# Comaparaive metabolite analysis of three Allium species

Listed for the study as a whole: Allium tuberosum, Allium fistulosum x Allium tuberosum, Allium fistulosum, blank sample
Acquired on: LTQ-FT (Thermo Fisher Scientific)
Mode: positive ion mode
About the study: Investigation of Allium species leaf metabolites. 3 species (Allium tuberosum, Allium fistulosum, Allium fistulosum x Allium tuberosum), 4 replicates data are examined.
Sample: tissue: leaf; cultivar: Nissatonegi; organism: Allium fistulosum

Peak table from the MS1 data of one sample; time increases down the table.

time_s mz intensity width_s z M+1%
2967 810.842 9.4e3 30 - -
2969 311.995 1.7e4 57 - -
2969 663.456 1.6e4 89 - -
2971 539.614 1.5e4 13 - -
2973 930.230 1.4e4 16 - -
2973 667.192 9.8e3 28 - -
2975 553.263 2.9e4 74 - -
2975 618.425 2.2e4 24 - -
2975 616.415 1.3e4 18 - -
2977 1225.701 2.8e4 46 1 67
2977 628.209 1.9e4 15 - -
2977 575.107 1.4e4 20 - -
2977 703.202 1.4e4 22 - -
2977 939.262 1.1e4 10 - -
2977 924.232 9.5e3 13 - -
2978 521.137 3.8e4 177 - -
2978 850.234 1.3e4 39 - -
2978 642.200 1.0e4 17 - -
2978 716.216 9.9e3 17 - -
2980 617.422 5.2e4 26 - -
2980 599.401 3.0e4 32 - -
2980 776.218 2.0e4 13 - -
2980 465.135 1.9e4 41 - -
2980 359.752 1.8e4 26 - -
2980 779.232 1.7e4 92 - -
2982 583.416 7.9e4 11 1 49
2984 376.032 8.5e4 78 - -
2984 378.029 4.3e4 19 - -
2984 382.030 3.1e4 44 - -
2984 1495.659 1.5e4 19 - -
2984 380.043 1.4e4 19 - -
2984 611.278 1.4e4 15 - -
2986 464.125 2.5e4 35 - -
2986 702.230 1.9e4 50 - -
2986 811.441 1.6e4 21 - -
2986 568.183 1.3e4 7 - -
2986 1140.698 1.1e4 30 - -
2986 378.017 1.1e4 13 - -
2988 389.113 1.7e4 13 - -
2988 1118.693 1.2e4 13 - -
2988 378.048 1.1e4 17 - -
2990 811.405 3.5e4 37 - -
2990 445.121 2.0e4 48 - -
2992 712.465 2.1e4 22 - -
2992 461.331 1.8e4 144 - -
2992 519.148 1.4e4 46 - -
2992 776.253 1.1e4 26 - -
2993 381.036 5.2e4 57 - -
2993 610.296 5.0e4 50 - -
2993 309.998 4.3e4 35 - -
2993 1139.620 2.2e4 210 1 99
2993 540.146 2.1e4 52 - -
2993 608.269 1.8e4 16 - -
2993 1255.539 1.7e4 33 - -
2993 538.142 1.7e4 83 - -
2993 744.195 1.4e4 20 - -
2993 599.422 9.9e3 16 - -
2995 463.137 5.1e4 11 - -
2995 613.167 4.5e4 386 - -
2995 628.208 1.8e4 14 - -
2995 628.222 1.6e4 7 - -
2997 667.166 2.2e4 99 - -
2997 539.139 1.4e4 24 - -
2997 966.251 1.1e4 11 - -
2999 463.126 8.4e4 87 - -
2999 466.128 2.6e4 59 - -
2999 613.176 1.6e4 20 - -
2999 556.165 1.1e4 43 - -
3001 1123.720 3.4e4 146 - -
3003 817.215 1.6e4 44 - -
3003 463.109 1.0e4 29 - -
3004 810.939 3.3e4 18 - -
3004 810.880 3.0e4 14 - -
3004 594.158 2.9e4 244 - -
3004 555.167 1.6e4 35 - -
3004 569.192 1.5e4 25 - -
3006 540.605 1.8e4 11 - -
3006 612.157 1.5e4 16 - -
3008 464.125 2.3e4 25 - -
3008 271.556 1.7e4 28 - -
3008 642.190 9.5e3 24 - -
3010 685.190 5.5e4 372 - -
3010 537.143 5.2e4 157 - -
3012 308.001 5.1e4 28 - -
3012 463.141 4.9e4 9 - -
3012 615.407 4.7e4 33 1 30
3012 378.029 4.3e4 24 - -
3012 1124.725 2.6e4 26 - -
3012 625.278 1.6e4 11 - -
3012 547.085 1.4e4 22 - -
3012 667.192 1.1e4 9 - -
3013 628.185 3.1e4 118 - -
3013 965.256 1.6e4 35 - -
3013 633.417 1.6e4 22 - -
3013 744.195 1.4e4 19 - -
3013 741.180 1.1e4 13 - -
3013 1123.540 1.0e4 14 - -
3015 371.102 3.4e4 22 - -
3015 611.158 2.8e4 22 - -
3015 612.292 1.6e4 76 - -
